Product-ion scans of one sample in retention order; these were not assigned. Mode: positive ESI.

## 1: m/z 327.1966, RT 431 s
100.969 <7>
124.092 <6>
125.021 <9>
131.083 <6>
133.103 <7>
151.150 <6>
152.115 <7>
157.089 <9>
162.937 <6>
186.223 <6>
201.081 <6>
263.901 <6>
279.166 <6>
281.174 <6>
286.313 <9>
293.249 <7>
297.181 <6>
327.195 <100>

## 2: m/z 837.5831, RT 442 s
226.954 <12>
234.159 <15>
235.129 <10>
255.041 <13>
263.166 <10>
274.161 <13>
275.164 <31>
278.153 <10>
361.233 <100>
362.236 <17>
363.242 <15>
365.260 <12>
439.275 <12>
440.282 <11>
499.338 <18>
515.699 <9>
569.154 <11>
771.520 <10>

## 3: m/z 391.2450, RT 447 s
59.034 <3>
95.088 <4>
99.083 <3>
121.067 <3>
167.045 <3>
221.112 <3>
235.136 <3>
257.031 <3>
262.185 <4>
286.129 <3>
296.119 <3>
308.258 <3>
341.196 <3>
349.166 <3>
358.263 <4>
375.307 <3>
389.269 <4>
391.245 <100>

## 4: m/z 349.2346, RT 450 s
91.938 <6>
139.111 <7>
141.076 <7>
175.143 <7>
199.127 <8>
218.179 <8>
251.206 <9>
264.069 <7>
269.139 <10>
277.051 <7>
303.226 <7>
330.114 <6>
332.144 <8>
344.227 <6>
347.139 <8>
347.194 <16>
347.255 <63>
349.236 <100>

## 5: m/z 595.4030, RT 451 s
125.099 <4>
165.127 <4>
207.088 <4>
279.236 <5>
301.199 <6>
317.178 <100>
318.185 <25>
319.217 <4>
335.188 <33>
336.193 <4>
341.206 <4>
344.201 <4>
353.187 <4>
353.307 <4>
511.337 <4>
551.394 <4>
592.382 <4>
593.418 <5>

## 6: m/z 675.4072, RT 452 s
207.099 <9>
333.204 <50>
334.206 <21>
347.200 <9>
347.257 <22>
349.203 <22>
353.210 <8>
363.182 <9>
517.315 <82>
518.319 <24>
519.311 <9>
571.356 <11>
611.355 <9>
612.378 <8>
629.367 <9>
673.286 <8>
673.393 <13>
675.406 <100>

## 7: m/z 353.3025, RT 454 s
111.065 <5>
187.082 <6>
209.087 <5>
215.101 <5>
267.163 <31>
268.163 <12>
271.213 <6>
275.193 <5>
285.173 <18>
286.171 <8>
298.105 <5>
303.184 <15>
309.227 <6>
314.203 <8>
332.215 <13>
351.119 <5>
351.244 <13>
353.303 <100>

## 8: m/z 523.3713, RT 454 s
159.119 <3>
181.058 <4>
222.157 <3>
225.056 <3>
233.180 <3>
247.126 <3>
273.179 <100>
274.184 <24>
278.219 <3>
296.221 <3>
324.218 <3>
335.193 <4>
350.314 <3>
359.171 <3>
437.303 <3>
479.310 <4>
517.405 <3>
523.368 <54>

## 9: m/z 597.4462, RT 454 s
158.963 <3>
200.999 <3>
215.066 <4>
256.167 <3>
267.086 <3>
267.159 <4>
273.180 <65>
274.186 <6>
283.144 <3>
317.179 <6>
321.170 <3>
323.196 <10>
344.226 <5>
347.192 <4>
347.255 <100>
348.259 <26>
554.364 <5>
595.372 <8>

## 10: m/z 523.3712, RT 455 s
117.071 <4>
181.195 <4>
199.119 <4>
207.097 <6>
258.076 <3>
273.180 <100>
274.183 <18>
275.182 <5>
298.259 <4>
302.204 <4>
317.220 <4>
420.927 <4>
480.327 <4>
481.322 <5>
521.312 <8>
521.343 <4>
521.423 <4>
523.370 <79>

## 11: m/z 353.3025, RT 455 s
91.058 <14>
110.977 <10>
198.123 <11>
240.201 <12>
253.172 <10>
263.872 <11>
267.163 <32>
269.149 <10>
273.181 <19>
274.181 <17>
285.176 <11>
286.177 <18>
303.185 <30>
304.194 <14>
330.227 <10>
332.215 <29>
351.298 <11>
353.301 <100>

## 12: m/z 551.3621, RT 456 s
205.069 <11>
235.013 <12>
246.141 <10>
267.170 <10>
282.129 <24>
283.130 <20>
323.195 <100>
324.199 <37>
327.156 <13>
384.184 <12>
481.267 <16>
511.334 <15>
528.344 <12>
529.368 <15>
530.358 <13>
546.356 <12>
547.339 <10>
551.354 <41>

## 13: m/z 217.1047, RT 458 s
132.045 <8>
134.083 <7>
138.034 <7>
149.138 <9>
155.105 <8>
161.106 <7>
168.103 <9>
170.102 <8>
173.108 <8>
176.075 <8>
177.106 <8>
180.106 <7>
185.136 <9>
193.125 <11>
201.141 <10>
205.072 <7>
215.093 <8>
217.107 <100>

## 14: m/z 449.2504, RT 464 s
117.031 <8>
136.040 <9>
147.120 <8>
207.212 <7>
211.170 <8>
226.950 <8>
287.136 <8>
297.178 <9>
307.151 <9>
333.201 <8>
347.270 <9>
367.197 <8>
367.246 <8>
383.365 <8>
446.281 <10>
446.682 <9>
446.779 <10>
449.249 <100>

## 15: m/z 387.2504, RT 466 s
160.047 <16>
195.035 <18>
220.151 <16>
241.895 <16>
243.168 <17>
258.162 <22>
301.206 <16>
309.221 <16>
311.187 <15>
323.197 <28>
329.234 <17>
341.208 <27>
342.218 <21>
359.368 <16>
369.235 <18>
373.268 <16>
385.292 <33>
387.251 <100>

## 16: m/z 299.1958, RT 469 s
107.084 <5>
112.074 <5>
113.130 <5>
125.097 <8>
141.161 <5>
155.110 <5>
168.148 <5>
195.209 <5>
219.212 <9>
238.157 <5>
238.224 <8>
251.200 <4>
279.239 <5>
281.245 <5>
281.272 <5>
297.090 <5>
297.237 <9>
299.196 <100>

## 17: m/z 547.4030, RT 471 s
163.082 <11>
180.087 <10>
189.025 <9>
201.169 <11>
209.107 <10>
223.132 <9>
293.143 <9>
293.179 <100>
294.183 <11>
298.270 <9>
310.204 <10>
311.190 <63>
312.192 <15>
329.198 <28>
330.206 <11>
464.952 <10>
545.390 <9>
547.404 <42>

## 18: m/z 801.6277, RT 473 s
103.851 <9>
293.181 <66>
294.183 <18>
297.178 <8>
311.190 <72>
312.193 <10>
315.191 <11>
329.202 <25>
330.200 <15>
333.196 <8>
354.239 <10>
547.402 <100>
548.403 <41>
548.516 <9>
549.405 <12>
565.410 <15>
796.484 <9>
799.471 <9>

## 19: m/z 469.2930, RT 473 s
109.108 <11>
148.116 <9>
155.102 <10>
164.077 <10>
173.132 <9>
213.164 <8>
219.236 <11>
242.281 <10>
343.223 <17>
344.225 <10>
394.271 <9>
409.132 <9>
466.532 <79>
467.243 <15>
467.333 <9>
467.535 <59>
467.793 <12>
469.291 <100>

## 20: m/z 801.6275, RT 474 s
210.133 <8>
293.176 <64>
294.183 <12>
299.194 <10>
311.190 <78>
312.193 <9>
329.202 <15>
330.201 <7>
334.203 <8>
368.223 <24>
469.304 <9>
547.201 <9>
547.403 <100>
548.405 <45>
549.400 <13>
565.413 <19>
566.415 <7>
799.455 <9>

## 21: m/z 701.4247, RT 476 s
135.078 <8>
137.138 <7>
177.082 <6>
201.126 <8>
249.113 <7>
290.213 <6>
298.033 <7>
317.210 <44>
318.209 <9>
331.196 <10>
333.203 <18>
345.236 <8>
363.251 <100>
364.254 <34>
365.258 <7>
503.305 <7>
698.462 <8>
699.396 <7>

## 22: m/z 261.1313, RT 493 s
137.135 <6>
152.880 <5>
162.978 <6>
191.080 <6>
197.094 <9>
225.071 <6>
245.224 <5>
258.277 <6>
259.075 <5>
259.170 <5>
259.281 <19>
261.132 <100>

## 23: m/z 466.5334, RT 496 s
123.119 <7>
169.203 <7>
187.071 <8>
242.288 <7>
264.928 <8>
267.086 <8>
273.095 <7>
290.183 <8>
297.120 <8>
376.056 <7>
379.223 <8>
397.241 <7>
422.804 <7>
449.366 <7>
463.297 <8>
463.789 <13>
464.322 <7>
466.533 <100>

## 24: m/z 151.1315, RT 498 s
106.064 <12>
112.015 <14>
116.973 <9>
120.082 <38>
121.087 <12>
121.969 <15>
125.037 <9>
134.095 <36>
135.105 <100>
135.136 <14>
136.105 <19>
137.000 <15>
151.131 <25>

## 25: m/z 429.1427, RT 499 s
128.957 <8>
158.964 <9>
177.167 <8>
210.136 <7>
311.309 <7>
312.297 <14>
322.151 <7>
325.207 <8>
347.259 <7>
355.128 <7>
365.269 <8>
367.319 <8>
369.152 <8>
412.315 <7>
427.070 <8>
427.146 <75>
427.243 <9>
429.143 <100>

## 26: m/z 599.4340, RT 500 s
179.071 <8>
219.092 <11>
279.236 <10>
283.127 <10>
319.194 <100>
320.198 <23>
323.195 <9>
325.213 <16>
337.040 <8>
337.202 <83>
338.206 <40>
351.246 <9>
423.663 <10>
431.267 <9>
461.187 <13>
496.218 <9>
553.346 <8>
597.303 <11>

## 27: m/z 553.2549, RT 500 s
179.125 <9>
207.115 <11>
219.104 <11>
227.127 <12>
265.962 <11>
299.206 <14>
340.351 <11>
343.265 <11>
355.226 <12>
368.250 <10>
384.329 <10>
419.173 <19>
448.194 <10>
449.117 <10>
483.343 <12>
551.241 <15>
551.352 <26>
553.256 <100>

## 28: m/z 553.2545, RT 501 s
56.074 <8>
120.086 <7>
137.133 <9>
175.148 <8>
185.956 <8>
201.016 <7>
225.163 <8>
259.132 <7>
265.167 <8>
273.186 <8>
343.176 <8>
409.390 <9>
475.312 <7>
487.970 <8>
535.408 <7>
550.260 <12>
551.349 <14>
553.254 <100>

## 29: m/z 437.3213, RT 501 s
158.121 <9>
175.088 <9>
181.160 <11>
235.132 <9>
267.160 <9>
303.229 <9>
317.126 <15>
319.197 <15>
320.199 <9>
328.151 <10>
337.211 <9>
364.323 <10>
376.174 <10>
377.262 <12>
378.300 <11>
435.283 <16>
435.315 <15>
437.320 <100>

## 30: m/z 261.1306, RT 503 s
134.965 <7>
165.165 <7>
177.954 <6>
181.163 <8>
200.963 <6>
203.181 <6>
219.089 <5>
230.121 <8>
243.038 <5>
258.095 <7>
259.085 <8>
259.110 <5>
259.283 <7>
259.311 <5>
261.132 <100>

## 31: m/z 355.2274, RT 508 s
97.100 <5>
137.021 <4>
138.135 <4>
153.092 <5>
164.149 <5>
187.049 <5>
217.079 <4>
218.924 <4>
255.203 <6>
269.201 <4>
287.153 <4>
287.180 <4>
296.317 <4>
314.209 <4>
336.255 <9>
351.134 <4>
352.302 <5>
355.228 <100>

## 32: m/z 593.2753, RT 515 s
173.079 <3>
305.918 <3>
446.207 <3>
447.224 <7>
460.222 <5>
461.230 <7>
462.238 <4>
492.251 <4>
501.797 <2>
505.226 <4>
506.238 <3>
521.244 <2>
533.252 <14>
534.256 <6>
535.266 <3>
564.235 <3>
591.406 <3>
593.276 <100>

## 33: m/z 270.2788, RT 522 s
189.888 <7>
204.112 <6>
231.933 <7>
233.190 <4>
253.128 <6>
254.285 <5>
265.086 <4>
268.164 <4>
270.278 <100>

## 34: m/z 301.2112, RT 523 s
99.894 <5>
103.072 <5>
115.080 <5>
174.139 <4>
185.889 <4>
188.169 <4>
222.134 <5>
240.244 <19>
246.151 <4>
253.220 <4>
255.152 <4>
257.251 <21>
258.250 <28>
265.255 <5>
285.231 <6>
299.278 <4>
299.324 <4>
301.210 <100>

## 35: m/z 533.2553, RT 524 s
133.069 <9>
296.198 <10>
395.220 <9>
403.213 <9>
413.342 <9>
444.231 <10>
446.237 <11>
471.256 <14>
472.240 <11>
500.222 <28>
501.229 <14>
505.256 <12>
515.245 <45>
516.245 <15>
517.247 <11>
518.256 <9>
530.531 <15>
533.254 <100>

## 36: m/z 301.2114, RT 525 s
103.078 <4>
109.100 <4>
128.950 <4>
132.111 <6>
138.142 <6>
173.152 <5>
187.169 <4>
216.209 <6>
236.291 <6>
239.239 <14>
240.239 <28>
251.194 <5>
257.247 <22>
258.251 <76>
259.255 <9>
275.261 <4>
276.259 <13>
301.211 <100>

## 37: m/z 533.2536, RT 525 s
117.074 <9>
119.091 <19>
205.083 <9>
221.126 <9>
233.104 <9>
280.125 <8>
284.196 <9>
372.198 <10>
386.188 <8>
413.330 <8>
426.178 <9>
447.781 <9>
501.225 <15>
515.249 <20>
516.243 <14>
530.530 <22>
530.781 <10>
533.254 <100>

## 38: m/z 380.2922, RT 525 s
135.085 <5>
137.131 <5>
143.086 <5>
161.136 <5>
215.165 <5>
223.149 <5>
259.238 <6>
261.244 <5>
301.213 <10>
313.204 <9>
330.090 <6>
331.213 <6>
337.120 <5>
341.207 <5>
359.069 <5>
361.315 <5>
378.234 <7>
380.294 <100>

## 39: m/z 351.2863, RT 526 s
109.864 <5>
146.041 <6>
149.026 <6>
165.124 <4>
223.137 <4>
245.230 <5>
274.187 <4>
287.207 <4>
300.915 <5>
313.206 <4>
317.211 <4>
331.226 <4>
332.237 <5>
333.275 <5>
349.115 <4>
349.148 <5>
349.184 <30>
351.285 <100>

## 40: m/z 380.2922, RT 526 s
107.083 <7>
117.076 <9>
150.133 <7>
157.104 <7>
159.116 <7>
171.116 <8>
185.133 <8>
199.158 <8>
295.196 <16>
296.200 <8>
301.210 <18>
313.203 <18>
332.221 <9>
333.242 <12>
334.213 <8>
342.236 <7>
360.252 <12>
380.291 <100>

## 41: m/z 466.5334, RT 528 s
107.965 <6>
189.863 <5>
211.134 <5>
214.266 <6>
263.125 <5>
269.177 <5>
288.917 <5>
303.135 <7>
314.240 <7>
315.048 <5>
331.174 <5>
367.302 <6>
385.280 <5>
463.289 <7>
463.777 <9>
464.300 <13>
464.770 <10>
466.532 <100>

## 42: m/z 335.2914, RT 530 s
108.093 <5>
149.019 <4>
151.143 <4>
165.163 <4>
169.162 <5>
207.104 <4>
263.078 <5>
275.277 <5>
275.974 <5>
284.301 <6>
293.216 <4>
295.213 <4>
313.216 <4>
332.209 <4>
332.323 <4>
333.106 <6>
333.162 <9>
335.292 <100>

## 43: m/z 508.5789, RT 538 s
128.953 <9>
140.097 <9>
149.094 <9>
203.068 <13>
226.953 <9>
232.133 <11>
243.128 <9>
251.093 <9>
256.267 <10>
305.052 <9>
467.350 <13>
471.269 <8>
474.832 <8>
483.812 <8>
489.775 <8>
495.934 <9>
506.807 <9>
508.575 <100>

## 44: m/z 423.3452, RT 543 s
113.098 <6>
135.118 <6>
161.131 <6>
191.187 <8>
217.084 <6>
235.206 <7>
245.227 <7>
264.875 <6>
288.923 <14>
331.215 <6>
337.182 <6>
348.338 <7>
379.304 <6>
385.179 <9>
397.323 <7>
404.272 <7>
417.268 <7>
423.343 <100>

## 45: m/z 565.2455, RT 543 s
128.050 <10>
172.091 <8>
223.128 <8>
232.181 <10>
281.291 <8>
286.182 <9>
309.240 <9>
387.185 <8>
420.231 <18>
452.216 <17>
480.198 <8>
493.243 <11>
494.219 <8>
503.240 <25>
504.246 <11>
537.241 <22>
538.249 <23>
565.241 <100>

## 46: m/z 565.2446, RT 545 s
133.105 <6>
169.119 <6>
268.127 <6>
365.204 <6>
420.236 <11>
421.237 <8>
452.223 <13>
453.235 <10>
475.258 <7>
477.185 <6>
477.229 <10>
479.247 <6>
493.247 <6>
503.245 <14>
521.248 <20>
522.254 <11>
538.247 <8>
565.244 <100>

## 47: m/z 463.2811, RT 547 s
125.099 <100>
163.145 <66>
176.997 <63>
206.116 <60>
209.153 <71>
243.944 <79>
319.025 <60>
328.229 <60>
382.321 <63>
385.230 <69>
393.203 <66>
397.236 <69>
419.180 <64>
439.313 <82>
442.975 <60>
443.264 <95>
452.789 <63>
460.362 <60>

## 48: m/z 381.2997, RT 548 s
99.047 <7>
157.099 <12>
158.968 <7>
171.129 <7>
180.086 <7>
195.119 <12>
198.160 <7>
209.135 <12>
211.145 <10>
223.151 <16>
237.157 <8>
250.168 <13>
251.172 <7>
257.127 <7>
331.211 <7>
363.302 <100>
364.308 <42>
381.301 <14>

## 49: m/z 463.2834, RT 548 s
111.130 <55>
135.120 <39>
137.135 <35>
149.099 <40>
166.095 <42>
168.066 <54>
222.234 <33>
377.322 <43>
385.246 <37>
391.198 <36>
393.062 <34>
423.315 <32>
445.396 <34>
455.325 <37>
460.256 <39>
461.252 <41>
461.357 <39>
463.284 <100>

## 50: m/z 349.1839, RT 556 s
147.998 <6>
183.056 <6>
184.178 <9>
202.146 <6>
256.269 <6>
259.766 <5>
261.849 <5>
266.253 <6>
269.027 <5>
287.072 <5>
303.153 <5>
303.246 <6>
333.221 <6>
345.236 <5>
347.133 <6>
347.166 <6>
347.260 <5>
349.180 <100>

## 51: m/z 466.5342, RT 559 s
127.081 <9>
158.965 <11>
178.127 <9>
184.887 <8>
195.137 <8>
226.951 <7>
269.799 <8>
271.318 <7>
288.913 <8>
292.867 <8>
316.000 <8>
338.997 <8>
433.754 <8>
463.297 <15>
464.315 <12>
464.437 <7>
464.776 <7>
466.534 <100>

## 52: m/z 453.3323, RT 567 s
252.878 <5>
257.044 <6>
267.222 <5>
305.173 <7>
329.089 <6>
369.186 <6>
382.298 <8>
385.234 <7>
387.965 <6>
405.838 <5>
414.267 <6>
431.250 <5>
433.290 <5>
435.219 <7>
450.966 <6>
451.221 <7>
451.313 <22>
453.334 <100>

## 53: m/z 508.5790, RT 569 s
256.259 <10>
256.296 <7>
257.270 <6>
259.117 <7>
284.297 <8>
319.221 <6>
334.304 <6>
441.368 <6>
448.362 <6>
449.791 <6>
461.311 <6>
465.362 <11>
471.294 <6>
482.363 <9>
483.391 <6>
506.363 <7>
506.573 <8>
508.578 <100>

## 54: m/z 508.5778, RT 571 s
123.086 <6>
130.124 <7>
153.057 <6>
157.084 <7>
253.144 <9>
306.908 <7>
354.371 <7>
374.877 <7>
441.336 <22>
449.345 <7>
463.315 <7>
464.358 <15>
471.100 <9>
483.359 <9>
492.562 <7>
506.421 <8>
506.565 <6>
508.580 <100>

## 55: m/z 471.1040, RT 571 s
111.120 <5>
116.052 <9>
129.987 <6>
158.034 <6>
172.116 <32>
172.141 <7>
173.118 <5>
204.081 <4>
226.953 <5>
229.078 <5>
265.963 <4>
269.028 <5>
337.029 <4>
435.240 <4>
469.152 <9>
469.294 <9>
469.405 <4>
471.105 <100>

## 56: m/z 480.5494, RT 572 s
195.090 <7>
243.286 <7>
276.162 <7>
282.311 <5>
350.203 <6>
373.202 <6>
381.265 <6>
426.524 <7>
435.357 <5>
439.111 <5>
440.517 <5>
441.334 <29>
441.424 <5>
442.374 <7>
464.529 <6>
474.295 <6>
477.269 <6>
480.550 <100>

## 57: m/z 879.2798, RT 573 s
84.054 <3>
116.054 <6>
172.117 <7>
174.114 <5>
189.116 <2>
208.067 <2>
226.953 <4>
270.023 <3>
286.033 <4>
444.209 <3>
470.052 <3>
471.105 <100>
472.109 <33>
473.102 <46>
474.106 <10>
475.100 <12>
519.354 <3>
522.594 <6>

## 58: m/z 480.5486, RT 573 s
185.038 <5>
243.128 <5>
243.249 <5>
254.285 <5>
265.158 <5>
305.143 <5>
332.677 <6>
342.377 <6>
401.341 <5>
409.980 <6>
411.233 <6>
413.286 <5>
416.822 <5>
437.348 <4>
441.294 <4>
477.335 <6>
478.421 <4>
480.551 <100>

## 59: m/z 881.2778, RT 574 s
116.051 <8>
147.084 <8>
158.968 <6>
172.116 <10>
174.920 <6>
175.109 <7>
226.955 <11>
286.033 <6>
298.924 <6>
471.106 <100>
472.106 <44>
473.102 <95>
474.104 <33>
475.098 <17>
476.096 <6>
520.588 <7>
809.825 <6>
879.599 <7>

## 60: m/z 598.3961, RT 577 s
144.080 <12>
171.064 <11>
226.952 <33>
247.132 <10>
306.890 <11>
320.185 <10>
331.190 <13>
352.934 <12>
451.228 <10>
512.567 <10>
560.814 <11>
587.408 <10>
587.919 <12>
595.384 <60>
595.923 <11>
596.385 <29>
596.632 <11>
598.397 <100>

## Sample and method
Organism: Cyanobacteria
Acquired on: maXis
Study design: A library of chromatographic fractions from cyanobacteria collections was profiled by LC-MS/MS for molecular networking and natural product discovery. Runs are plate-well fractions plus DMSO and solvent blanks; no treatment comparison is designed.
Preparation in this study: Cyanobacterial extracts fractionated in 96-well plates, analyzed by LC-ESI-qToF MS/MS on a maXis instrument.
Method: LC-ESI-qToF MS/MS, maXis
Title: Cyanobacteria
